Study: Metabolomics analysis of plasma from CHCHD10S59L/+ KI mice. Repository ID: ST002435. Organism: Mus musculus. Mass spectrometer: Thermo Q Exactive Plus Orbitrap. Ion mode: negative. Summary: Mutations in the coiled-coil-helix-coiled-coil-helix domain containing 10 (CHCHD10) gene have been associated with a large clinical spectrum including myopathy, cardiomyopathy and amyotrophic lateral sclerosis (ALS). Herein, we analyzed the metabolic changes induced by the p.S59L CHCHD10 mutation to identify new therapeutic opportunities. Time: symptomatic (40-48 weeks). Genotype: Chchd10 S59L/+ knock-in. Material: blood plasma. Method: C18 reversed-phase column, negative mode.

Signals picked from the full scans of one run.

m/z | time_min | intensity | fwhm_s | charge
125.872 | 5.80 | 1.8e5 | 319 | -
118.932 | 5.84 | 9.5e4 | 4 | -
172.957 | 5.84 | 1.0e5 | 1 | -
274.859 | 5.84 | 5.9e4 | 4 | -
320.887 | 5.84 | 5.5e4 | 2 | -
128.877 | 5.84 | 5.5e4 | 31 | -
116.914 | 5.85 | 6.0e4 | 5 | -
90.932 | 5.88 | 2.4e5 | 19 | -
127.039 | 5.88 | 7.9e4 | 95 | -
118.932 | 5.90 | 1.0e5 | 2 | -
146.923 | 5.93 | 7.8e4 | 9 | -
117.018 | 5.98 | 2.6e5 | 6 | -
111.019 | 5.98 | 2.0e5 | 9 | -
170.870 | 6.00 | 6.9e4 | 124 | -
169.050 | 6.00 | 6.0e4 | 33 | -
117.918 | 6.02 | 2.2e5 | 25 | -
145.929 | 6.02 | 6.1e4 | 12 | -
118.932 | 6.02 | 1.1e5 | 7 | -
92.928 | 6.05 | 8.5e4 | 10 | -
118.932 | 6.05 | 9.5e4 | 2 | -
90.932 | 6.07 | 2.3e5 | 61 | -
118.932 | 6.09 | 9.3e4 | 3 | -
138.870 | 6.09 | 8.9e4 | 54 | -
246.976 | 6.12 | 5.4e4 | 25 | -
118.932 | 6.15 | 9.6e4 | 3 | -
207.087 | 6.15 | 8.1e4 | 24 | -
416.847 | 6.17 | 5.9e4 | 2 | -
144.066 | 6.17 | 2.2e5 | 45 | -
92.928 | 6.18 | 9.6e4 | 5 | -
146.923 | 6.21 | 5.9e4 | 8 | -
261.979 | 6.22 | 1.3e5 | 61 | -
118.932 | 6.24 | 9.8e4 | 2 | -
92.928 | 6.24 | 8.0e4 | 3 | -
147.054 | 6.25 | 7.1e4 | 24 | -
279.945 | 6.25 | 7.3e4 | 31 | -
83.049 | 6.26 | 1.4e5 | 41 | -
117.918 | 6.26 | 2.1e5 | 7 | -
182.859 | 6.26 | 6.6e4 | 53 | -
118.932 | 6.27 | 9.8e4 | 1 | -
248.961 | 6.29 | 2.3e5 | 2 | -
